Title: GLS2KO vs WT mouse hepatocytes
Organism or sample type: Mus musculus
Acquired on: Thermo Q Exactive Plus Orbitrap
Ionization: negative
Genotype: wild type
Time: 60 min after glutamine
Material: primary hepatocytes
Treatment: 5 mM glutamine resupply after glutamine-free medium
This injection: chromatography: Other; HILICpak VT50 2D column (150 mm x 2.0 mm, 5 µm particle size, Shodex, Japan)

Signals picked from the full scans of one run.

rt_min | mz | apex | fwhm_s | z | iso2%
17.00 | 126.8896 | 5.4e4 | 13 | - | -
17.00 | 127.2548 | 5.0e4 | 9 | - | -
17.00 | 131.0353 | 5.0e4 | 17 | - | -
17.02 | 119.0353 | 1.3e5 | 14 | - | -
17.02 | 355.9390 | 6.2e4 | 8 | - | -
17.02 | 254.8179 | 5.5e4 | 13 | - | -
17.02 | 299.9515 | 4.6e4 | 8 | - | -
17.04 | 126.9519 | 1.4e5 | 10 | - | -
17.04 | 121.0298 | 8.1e4 | 24 | - | -
17.07 | 697.1205 | 6.4e4 | 20 | 1 | -
17.07 | 204.0050 | 4.5e4 | 14 | - | -
17.08 | 126.2139 | 1.5e5 | 8 | - | -
17.08 | 127.6025 | 1.5e5 | 8 | - | -
17.08 | 126.8581 | 1.4e5 | 6 | - | -
17.08 | 126.9246 | 8.8e4 | 4 | - | -
17.08 | 360.0495 | 4.7e4 | 6 | - | -
17.08 | 296.9444 | 4.4e4 | 13 | - | -
17.10 | 146.0706 | 9.1e4 | 2 | - | -
17.11 | 145.9881 | 7.4e4 | 11 | - | -
17.14 | 126.9258 | 2.9e5 | 10 | - | -
17.14 | 126.8858 | 2.3e5 | 7 | - | -
17.14 | 146.0711 | 1.8e5 | 6 | - | -
17.14 | 126.5567 | 1.4e5 | 7 | - | -
17.14 | 146.1037 | 1.1e5 | 11 | - | -
17.14 | 127.2546 | 1.0e5 | 11 | - | -
17.14 | 145.6160 | 8.2e4 | 7 | - | -
17.14 | 146.4776 | 6.4e4 | 14 | - | -
17.14 | 98.9632 | 5.6e4 | 4 | - | -
17.14 | 372.6668 | 4.9e4 | 13 | - | -
17.15 | 99.0505 | 1.3e5 | 16 | - | -
17.15 | 100.8426 | 1.2e5 | 6 | - | -
17.15 | 101.9511 | 8.6e4 | 11 | - | -
17.15 | 371.2008 | 5.5e4 | 11 | - | -
17.15 | 161.0458 | 4.6e4 | 12 | - | -
17.17 | 126.9251 | 2.7e5 | 9 | - | -
17.17 | 127.8873 | 8.3e4 | 8 | - | -
17.17 | 550.0625 | 4.9e4 | 13 | - | -
17.18 | 190.8852 | 2.6e5 | 45 | - | -
17.18 | 528.0813 | 2.0e5 | 46 | - | -
17.18 | 101.0499 | 9.6e4 | 10 | - | -
17.18 | 128.1835 | 7.4e4 | 11 | - | -
17.18 | 102.1615 | 7.3e4 | 9 | - | -
17.18 | 101.9506 | 7.2e4 | 6 | - | -
17.19 | 126.8849 | 2.3e5 | 7 | - | -
17.19 | 343.1135 | 2.1e5 | 54 | 1 | -
17.19 | 126.8588 | 1.6e5 | 9 | - | -
17.19 | 129.0196 | 1.4e5 | 36 | - | -
17.19 | 145.9885 | 1.1e5 | 34 | - | -
17.19 | 719.1027 | 6.5e4 | 9 | - | -
17.19 | 484.1174 | 5.6e4 | 29 | - | -
17.21 | 146.0215 | 1.5e5 | 11 | - | -
17.21 | 146.0719 | 8.3e4 | 9 | - | -
17.21 | 130.0396 | 6.8e4 | 10 | - | -
17.21 | 98.9356 | 4.7e4 | 19 | - | -
17.21 | 556.1143 | 4.5e4 | 8 | - | -
17.22 | 512.1486 | 8.2e4 | 49 | - | -
17.22 | 99.0283 | 6.6e4 | 9 | - | -
17.25 | 317.0860 | 6.4e4 | 18 | - | -
17.26 | 98.8490 | 2.0e5 | 6 | - | -
17.26 | 126.2140 | 1.6e5 | 12 | - | -
17.26 | 100.9611 | 4.6e4 | 5 | - | -
17.28 | 126.8593 | 1.3e5 | 5 | - | -
17.28 | 146.1044 | 9.0e4 | 10 | - | -
17.29 | 126.8762 | 5.5e4 | 7 | - | -
17.29 | 126.9352 | 5.1e4 | 8 | - | -
17.30 | 126.9257 | 2.3e5 | 4 | - | -
17.30 | 146.0201 | 6.9e4 | 27 | - | -
17.30 | 126.0312 | 6.8e4 | 398 | - | -
17.30 | 126.8883 | 4.5e4 | 8 | - | -
17.32 | 126.9514 | 1.4e5 | 13 | - | -
17.38 | 127.2548 | 9.5e4 | 14 | - | -
17.39 | 506.0994 | 1.7e5 | 48 | 1 | -
17.39 | 534.1303 | 7.4e4 | 33 | - | -
17.39 | 126.9205 | 7.2e4 | 15 | - | -
17.39 | 126.8908 | 6.7e4 | 12 | - | -
17.40 | 126.9255 | 7.3e4 | 3 | - | -
17.42 | 121.0298 | 1.1e5 | 17 | - | -
17.42 | 226.8309 | 9.2e4 | 46 | - | -
17.42 | 82.9544 | 5.6e4 | 22 | - | -
17.43 | 273.9587 | 2.9e5 | 37 | - | -
17.43 | 126.2134 | 1.5e5 | 14 | - | -
17.43 | 145.1924 | 1.1e5 | 13 | - | -
17.43 | 298.8078 | 6.7e4 | 9 | - | -
17.43 | 172.9108 | 6.2e4 | 12 | - | -
17.43 | 131.0354 | 5.2e4 | 6 | - | -
17.43 | 355.9389 | 4.9e4 | 10 | - | -
17.45 | 146.9064 | 1.1e5 | 12 | - | -
17.45 | 102.9506 | 6.5e4 | 44 | - | -
17.45 | 102.0200 | 4.2e4 | 7 | - | -
17.46 | 146.0206 | 5.7e4 | 17 | - | -
17.49 | 126.8851 | 8.3e4 | 10 | - | -
17.49 | 126.9254 | 7.7e4 | 3 | - | -
17.49 | 149.0538 | 6.5e4 | 13 | - | -
17.49 | 98.9175 | 4.1e4 | 11 | - | -
17.53 | 99.0498 | 2.4e5 | 9 | - | -
17.53 | 145.0146 | 2.4e5 | 29 | - | -
17.53 | 98.8486 | 2.3e5 | 4 | - | -
17.53 | 127.6026 | 1.8e5 | 4 | - | -
17.53 | 126.2139 | 1.8e5 | 15 | - | -
17.53 | 331.0560 | 1.6e5 | 42 | 1 | -
